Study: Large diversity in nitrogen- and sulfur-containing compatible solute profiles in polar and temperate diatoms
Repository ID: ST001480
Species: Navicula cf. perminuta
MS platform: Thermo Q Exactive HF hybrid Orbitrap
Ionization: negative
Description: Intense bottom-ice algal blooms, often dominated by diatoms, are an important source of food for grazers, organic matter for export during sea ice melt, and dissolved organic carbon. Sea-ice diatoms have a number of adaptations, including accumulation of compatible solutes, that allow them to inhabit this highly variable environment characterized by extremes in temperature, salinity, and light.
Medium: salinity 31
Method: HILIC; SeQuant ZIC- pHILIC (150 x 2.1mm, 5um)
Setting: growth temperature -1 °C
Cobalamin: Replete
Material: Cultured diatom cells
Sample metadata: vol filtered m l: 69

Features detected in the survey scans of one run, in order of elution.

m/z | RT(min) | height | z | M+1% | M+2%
167.836 | 9.63 | 3.3e5 | - | - | -
344.021 | 9.63 | 3.1e5 | - | - | -
61.115 | 9.63 | 2.7e5 | - | - | -
203.092 | 9.63 | 2.2e5 | - | - | -
383.047 | 9.63 | 1.7e5 | - | - | -
172.830 | 9.63 | 1.3e5 | - | - | -
335.043 | 9.63 | 1.1e5 | - | - | -
211.964 | 9.63 | 1.0e5 | - | - | -
161.045 | 9.63 | 1.0e5 | - | - | -
242.104 | 9.63 | 8.5e4 | - | - | -
279.053 | 9.65 | 7.0e5 | - | - | -
169.833 | 9.65 | 4.1e5 | - | - | -
171.831 | 9.65 | 2.4e5 | - | - | -
136.862 | 9.65 | 2.2e5 | - | - | -
117.018 | 9.65 | 1.8e5 | - | - | -
346.045 | 9.65 | 1.4e5 | - | - | -
567.212 | 9.65 | 1.1e5 | - | - | -
73.028 | 9.65 | 1.0e5 | - | - | -
369.013 | 9.65 | 9.4e4 | - | - | -
135.058 | 9.65 | 9.4e4 | - | - | -
567.189 | 9.65 | 8.0e4 | - | - | -
102.055 | 9.65 | 7.1e4 | - | - | -
137.891 | 9.65 | 7.0e4 | - | - | -
148.952 | 9.65 | 6.9e4 | - | - | -
184.007 | 9.66 | 5.2e5 | - | - | -
135.894 | 9.66 | 2.0e5 | - | - | -
278.057 | 9.66 | 1.7e5 | - | - | -
72.992 | 9.66 | 1.4e5 | - | - | -
207.030 | 9.66 | 1.3e5 | - | - | -
271.067 | 9.68 | 6.7e5 | - | - | -
60.983 | 9.68 | 6.0e5 | - | - | -
313.024 | 9.68 | 3.2e5 | - | - | -
327.057 | 9.68 | 1.1e5 | - | - | -
112.998 | 9.69 | 1.8e5 | - | - | -
312.037 | 9.69 | 1.4e5 | - | - | -
60.947 | 9.71 | 2.8e5 | - | - | -
61.036 | 9.71 | 2.2e5 | - | - | -
214.080 | 9.71 | 1.9e5 | - | - | -
192.988 | 9.71 | 1.3e5 | - | - | -
88.003 | 9.71 | 1.2e5 | - | - | -
124.051 | 9.72 | 3.5e5 | - | - | -
143.107 | 9.72 | 1.3e5 | - | - | -
100.003 | 9.72 | 1.1e5 | - | - | -
60.869 | 9.74 | 4.6e5 | - | - | -
220.007 | 9.74 | 2.7e5 | - | - | -
61.010 | 9.74 | 1.3e5 | - | - | -
348.870 | 9.74 | 1.2e5 | - | - | -
325.033 | 9.74 | 1.2e5 | - | - | -
146.024 | 9.74 | 8.2e4 | - | - | -
293.049 | 9.75 | 2.7e5 | - | - | -
61.027 | 9.75 | 2.6e5 | - | - | -
123.901 | 9.75 | 2.2e5 | - | - | -
141.000 | 9.75 | 1.5e5 | - | - | -
91.021 | 9.75 | 1.1e5 | - | - | -
100.039 | 9.75 | 9.8e4 | - | - | -
60.978 | 9.77 | 2.6e5 | - | - | -
157.123 | 9.77 | 2.0e5 | - | - | -
164.038 | 9.77 | 1.9e5 | - | - | -
227.437 | 9.77 | 1.7e5 | - | - | -
188.995 | 9.77 | 1.4e5 | - | - | -
157.011 | 9.77 | 1.4e5 | - | - | -
60.982 | 9.78 | 6.6e5 | - | - | -
198.078 | 9.78 | 2.0e5 | - | - | -
283.264 | 9.81 | 3.8e5 | - | - | -
171.067 | 9.81 | 3.5e5 | - | - | -
116.927 | 9.83 | 3.9e5 | - | - | -
130.040 | 9.83 | 3.8e5 | - | - | -
186.078 | 9.83 | 2.4e5 | - | - | -
172.957 | 9.83 | 2.3e5 | - | - | -
90.009 | 9.83 | 1.5e5 | - | - | -
146.071 | 9.83 | 1.4e5 | - | - | -
187.062 | 9.83 | 1.2e5 | - | - | -
60.957 | 9.84 | 2.5e5 | - | - | -
194.905 | 9.84 | 1.2e5 | - | - | -
73.028 | 9.84 | 1.1e5 | - | - | -
61.002 | 9.86 | 7.1e5 | - | - | -
145.051 | 9.86 | 6.9e5 | - | - | -
68.013 | 9.86 | 5.3e5 | - | - | -
92.024 | 9.86 | 5.3e5 | - | - | -
81.045 | 9.86 | 5.2e5 | - | - | -
60.869 | 9.86 | 5.0e5 | - | - | -
82.029 | 9.86 | 4.7e5 | - | - | -
136.051 | 9.86 | 4.4e5 | - | - | -
105.045 | 9.86 | 4.4e5 | - | - | -
163.062 | 9.86 | 4.4e5 | - | - | -
120.056 | 9.86 | 3.9e5 | - | - | -
131.035 | 9.86 | 3.7e5 | - | - | -
133.051 | 9.86 | 3.7e5 | - | - | -
110.035 | 9.86 | 3.6e5 | - | - | -
118.040 | 9.86 | 3.6e5 | - | - | -
134.035 | 9.86 | 3.6e5 | - | - | -
148.051 | 9.86 | 3.5e5 | - | - | -
107.024 | 9.86 | 3.5e5 | - | - | -
122.035 | 9.86 | 3.4e5 | - | - | -
150.066 | 9.86 | 3.3e5 | - | - | -
157.051 | 9.86 | 3.3e5 | - | - | -
159.067 | 9.86 | 3.2e5 | - | - | -
123.055 | 9.86 | 3.2e5 | - | - | -
111.055 | 9.86 | 3.1e5 | - | - | -
162.066 | 9.86 | 2.5e5 | - | - | -
95.024 | 9.86 | 2.4e5 | - | - | -
65.997 | 9.86 | 2.0e5 | - | - | -
99.019 | 9.86 | 2.0e5 | - | - | -
114.019 | 9.86 | 1.6e5 | - | - | -
189.077 | 9.86 | 1.5e5 | - | - | -
134.071 | 9.86 | 1.4e5 | - | - | -
116.024 | 9.86 | 1.2e5 | - | - | -
108.056 | 9.86 | 1.1e5 | - | - | -
119.060 | 9.86 | 7.6e4 | - | - | -
125.899 | 9.86 | 7.0e4 | - | - | -
173.082 | 9.87 | 2.8e5 | - | - | -
283.637 | 9.87 | 9.7e4 | - | - | -
141.001 | 9.91 | 1.5e5 | - | - | -
207.051 | 9.92 | 2.1e5 | - | - | -
267.025 | 9.94 | 5.5e5 | - | - | -
513.076 | 9.94 | 3.4e5 | - | - | -
78.958 | 9.94 | 1.8e5 | - | - | -
101.060 | 9.94 | 1.2e5 | - | - | -
61.009 | 9.94 | 1.2e5 | - | - | -
206.163 | 9.94 | 1.0e5 | - | - | -
288.995 | 9.94 | 1.0e5 | - | - | -
145.051 | 9.95 | 5.2e5 | - | - | -
344.969 | 9.95 | 3.2e5 | - | - | -
267.013 | 9.95 | 2.8e5 | - | - | -
152.995 | 9.95 | 2.6e5 | - | - | -
157.051 | 9.95 | 2.0e5 | - | - | -
107.024 | 9.95 | 2.0e5 | - | - | -
96.056 | 9.95 | 1.6e5 | - | - | -
80.011 | 9.95 | 8.7e4 | - | - | -
132.056 | 9.97 | 7.3e5 | - | - | -
171.006 | 9.97 | 2.0e5 | - | - | -
60.973 | 9.97 | 1.5e5 | - | - | -
519.171 | 10.01 | 1.8e5 | - | - | -
87.019 | 10.01 | 1.2e5 | - | - | -
96.008 | 10.04 | 1.8e5 | - | - | -
60.957 | 10.06 | 2.8e5 | - | - | -
110.035 | 10.06 | 1.5e5 | - | - | -
122.035 | 10.06 | 1.5e5 | - | - | -
199.170 | 10.07 | 8.1e4 | - | - | -
84.008 | 10.09 | 1.6e5 | - | - | -
61.010 | 10.09 | 1.4e5 | - | - | -
179.034 | 10.09 | 1.2e5 | - | - | -
171.012 | 10.12 | 1.5e5 | - | - | -
278.151 | 10.13 | 1.8e5 | - | - | -
60.979 | 10.15 | 2.9e5 | - | - | -
61.027 | 10.15 | 2.9e5 | - | - | -
294.992 | 10.15 | 1.1e5 | - | - | -
60.869 | 10.16 | 4.8e5 | - | - | -
130.040 | 10.16 | 3.3e5 | - | - | -
171.067 | 10.16 | 2.9e5 | - | - | -
237.025 | 10.16 | 2.8e5 | - | - | -
154.017 | 10.16 | 1.3e5 | - | - | -
87.019 | 10.16 | 1.2e5 | - | - | -
283.637 | 10.16 | 9.0e4 | - | - | -
157.015 | 10.18 | 6.0e5 | - | - | -
120.056 | 10.18 | 4.3e5 | - | - | -
145.051 | 10.18 | 4.2e5 | - | - | -
131.035 | 10.18 | 2.4e5 | - | - | -
164.035 | 10.18 | 1.1e5 | - | - | -
172.061 | 10.18 | 8.5e4 | - | - | -
204.051 | 10.19 | 1.7e5 | - | - | -
282.102 | 10.19 | 1.1e5 | - | - | -
173.092 | 10.19 | 7.8e4 | - | - | -
61.017 | 10.20 | 5.9e5 | - | - | -
91.021 | 10.20 | 1.6e5 | - | - | -
143.107 | 10.20 | 1.5e5 | - | - | -
87.044 | 10.20 | 1.1e5 | - | - | -
61.027 | 10.22 | 2.7e5 | - | - | -
169.098 | 10.22 | 1.7e5 | - | - | -
61.002 | 10.23 | 5.0e5 | - | - | -
128.034 | 10.23 | 3.4e5 | - | - | -
183.014 | 10.23 | 1.7e5 | - | - | -
144.981 | 10.23 | 1.4e5 | - | - | -
149.023 | 10.23 | 1.3e5 | - | - | -
256.237 | 10.23 | 9.6e4 | - | - | -
193.014 | 10.25 | 2.4e5 | - | - | -
101.023 | 10.26 | 4.4e5 | - | - | -
155.001 | 10.26 | 3.4e5 | - | - | -
214.080 | 10.26 | 2.2e5 | - | - | -
129.003 | 10.26 | 2.0e5 | - | - | -
222.098 | 10.26 | 1.6e5 | - | - | -
60.869 | 10.28 | 4.2e5 | - | - | -
146.024 | 10.28 | 1.2e5 | - | - | -
65.013 | 10.29 | 6.6e5 | - | - | -
74.024 | 10.29 | 5.8e5 | - | - | -
130.040 | 10.29 | 4.0e5 | - | - | -
123.055 | 10.29 | 3.4e5 | - | - | -
68.013 | 10.29 | 2.8e5 | - | - | -
61.027 | 10.29 | 2.7e5 | - | - | -
111.055 | 10.29 | 2.4e5 | - | - | -
463.114 | 10.29 | 1.4e5 | - | - | -
63.999 | 10.29 | 1.4e5 | - | - | -
72.008 | 10.29 | 1.2e5 | - | - | -
239.105 | 10.29 | 6.9e4 | - | - | -
105.045 | 10.31 | 6.1e5 | - | - | -
148.051 | 10.31 | 4.9e5 | - | - | -
131.035 | 10.31 | 4.4e5 | - | - | -
121.051 | 10.31 | 4.1e5 | - | - | -
92.024 | 10.31 | 4.0e5 | - | - | -
133.051 | 10.31 | 3.9e5 | - | - | -
